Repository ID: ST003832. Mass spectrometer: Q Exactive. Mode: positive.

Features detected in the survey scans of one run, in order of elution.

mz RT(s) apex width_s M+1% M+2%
864.646 89 3.2e5 18 57 -
654.331 89 2.9e5 9 31 -
663.454 89 2.9e5 15 55 -
878.569 89 2.8e5 14 - -
680.478 89 2.7e5 9 48 -
730.572 89 2.7e5 32 47 -
716.522 89 2.7e5 23 56 -
748.524 89 2.7e5 11 56 -
538.520 89 2.7e5 15 45 -
825.655 89 2.5e5 9 45 -
554.176 89 2.3e5 12 - -
90.290 89 2.1e5 6 - -
434.780 89 2.1e5 12 - -
87.509 89 2.1e5 23 - -
88.512 89 2.1e5 11 - -
625.519 89 2.0e5 11 43 -
884.612 89 1.9e5 23 62 -
294.861 89 1.9e5 15 - -
674.286 89 1.7e5 11 - -
88.288 89 1.7e5 11 - -
702.212 89 1.7e5 14 88 -
92.956 89 1.6e5 15 - -
184.069 89 1.6e5 27 - -
892.676 89 1.6e5 11 - -
684.202 89 1.5e5 9 - -
728.557 89 1.5e5 23 - -
740.557 89 1.5e5 30 - -
82.951 89 1.3e5 6 - -
824.579 89 1.3e5 18 - -
81.169 89 1.3e5 11 - -
190.050 89 1.2e5 18 - -
888.645 89 1.2e5 21 - -
686.200 89 1.2e5 11 - -
685.203 89 1.1e5 6 - -
806.607 89 9.8e4 12 - -
92.844 89 9.7e4 9 - -
801.653 89 9.4e4 26 - -
82.731 89 8.8e4 27 - -
85.842 89 8.7e4 21 - -
93.068 89 8.6e4 9 - -
777.231 89 7.9e4 8 - -
85.170 89 7.0e4 9 - -
86.066 89 6.1e4 12 - -
692.557 91 4.8e5 26 - -
822.599 91 3.9e5 12 42 -
740.522 91 3.7e5 18 50 -
441.788 91 3.7e5 14 46 -
90.177 91 3.6e5 17 - -
89.953 91 3.5e5 17 - -
84.507 91 3.4e5 9 - -
818.604 91 3.4e5 17 62 -
87.397 91 3.1e5 9 - -
842.660 91 3.0e5 12 49 -
125.000 91 2.5e5 30 - -
811.667 91 2.3e5 50 - -
81.392 91 2.3e5 30 - -
78.174 91 2.1e5 9 - -
92.508 91 2.1e5 18 - -
84.618 91 2.1e5 39 - -
828.552 91 2.1e5 14 44 -
87.287 91 1.9e5 9 - -
84.283 91 1.8e5 24 - -
92.732 91 1.7e5 14 - -
826.629 91 1.6e5 12 - -
89.840 91 1.6e5 18 - -
886.627 91 1.6e5 14 - -
85.394 91 1.6e5 11 - -
449.337 91 1.5e5 18 - -
555.176 91 1.4e5 9 - -
870.692 91 1.2e5 50 - -
86.950 91 1.2e5 18 - -
890.661 91 1.1e5 20 - -
826.593 91 1.1e5 17 - -
81.617 91 1.0e5 18 - -
88.624 91 1.0e5 17 - -
738.506 91 1.0e5 14 - -
852.553 91 1.0e5 17 - -
79.952 91 9.8e4 24 - -
758.220 91 9.7e4 21 - -
868.676 91 9.4e4 47 - -
84.060 91 9.2e4 15 - -
85.505 91 8.9e4 17 - -
82.727 91 8.5e4 18 - -
83.617 91 8.5e4 30 - -
89.729 91 8.4e4 8 - -
87.846 91 7.9e4 18 - -
81.281 91 7.7e4 14 - -
83.062 91 7.4e4 11 - -
81.505 92 4.5e5 20 - -
776.581 92 4.4e5 14 44 -
84.507 92 4.1e5 32 - -
87.175 92 4.1e5 8 - -
742.573 92 3.7e5 18 55 -
84.396 92 3.6e5 15 - -
690.542 92 3.4e5 18 - -
87.734 92 3.2e5 11 - -
824.614 92 3.0e5 15 51 -
760.511 92 2.9e5 18 - -
87.063 92 2.6e5 8 - -
82.955 92 2.4e5 14 - -
79.840 92 2.4e5 15 - -
84.731 92 2.2e5 12 - -
778.536 92 1.8e5 18 72 -
690.506 92 1.6e5 17 - -
463.130 92 1.3e5 17 - -
409.281 92 1.3e5 20 - -
223.063 92 1.3e5 17 - -
785.649 92 1.3e5 15 - -
729.590 92 1.3e5 32 - -
480.157 92 1.3e5 15 - -
818.640 92 1.3e5 11 - -
520.509 92 1.3e5 21 - -
92.284 92 1.2e5 14 - -
802.666 92 1.1e5 41 - -
92.620 92 1.1e5 18 - -
818.568 92 1.1e5 15 - -
312.326 92 1.0e5 23 - -
703.213 92 1.0e5 8 - -
83.067 92 1.0e5 20 - -
90.514 92 9.7e4 35 - -
90.401 92 9.6e4 18 - -
86.727 92 9.6e4 18 - -
81.618 92 9.3e4 18 - -
190.145 92 8.9e4 30 - -
85.846 92 8.3e4 29 - -
804.552 94 4.7e5 18 65 -
728.522 94 2.3e5 14 57 -
786.523 94 2.1e5 23 - -
760.525 94 1.9e5 17 - -
380.330 94 1.8e5 20 - -
89.618 94 1.8e5 12 - -
732.486 94 1.6e5 11 - -
371.101 94 1.2e5 18 - -
82.951 94 1.2e5 12 - -
263.684 94 1.0e5 18 - -
95.175 94 9.4e4 11 - -
774.562 94 8.6e4 9 - -
80.502 94 6.6e4 14 - -
78.174 95 3.6e5 32 - -
736.577 95 2.8e5 32 - -
392.254 95 2.2e5 11 - -
466.175 95 2.1e5 12 - -
460.203 95 1.7e5 21 - -
78.285 95 1.6e5 26 - -
256.209 95 1.4e5 17 - -
471.306 95 1.2e5 15 - -
738.541 95 1.1e5 24 - -
78.279 95 9.4e4 15 - -
702.507 95 7.8e4 11 - -
85.174 95 6.6e4 9 - -
485.359 97 4.3e5 17 32 -
678.505 97 3.8e5 20 45 -
814.686 97 3.4e5 55 - -
362.759 97 3.0e5 12 46 -
329.005 97 2.3e5 11 - -
693.561 97 2.2e5 27 - -
800.648 97 2.0e5 24 - -
87.287 97 1.6e5 9 - -
691.545 97 1.5e5 18 - -
530.288 97 1.4e5 15 - -
387.193 97 1.4e5 14 - -
764.558 97 1.3e5 14 - -
369.351 97 1.0e5 26 - -
692.522 97 1.0e5 33 - -
476.091 97 1.0e5 18 - -
812.674 97 9.9e4 36 - -
717.590 97 8.1e4 35 - -
159.065 97 8.0e4 24 - -
90.176 97 7.8e4 15 - -
725.557 97 6.7e4 11 - -
675.542 98 4.4e5 26 51 -
265.196 98 2.9e5 9 - -
275.112 98 1.6e5 14 - -
650.439 98 9.4e4 15 - -
846.599 98 9.2e4 15 - -
381.334 98 6.0e4 9 - -
242.175 100 1.6e5 18 - -
101.060 100 1.6e5 17 - -
84.731 100 1.4e5 12 - -
432.238 100 1.3e5 20 - -
278.185 100 1.1e5 12 - -
702.564 101 3.7e5 18 - -
689.558 101 2.6e5 15 - -
782.600 101 2.1e5 29 - -
163.075 101 1.6e5 18 - -
309.227 101 1.1e5 64 - -
239.128 101 9.3e4 38 - -
522.356 103 3.9e5 30 40 -
415.211 103 1.3e5 45 - -
776.552 103 1.2e5 50 - -
544.340 103 1.1e5 44 - -
85.394 103 8.5e4 9 - -
296.131 104 2.6e5 17 - -
217.107 104 1.3e5 49 - -
192.138 104 1.0e5 33 - -
482.324 104 9.2e4 15 - -
732.486 104 8.6e4 23 - -
457.121 104 8.4e4 44 - -
251.185 106 3.2e5 53 - -
163.133 106 1.5e5 15 - -
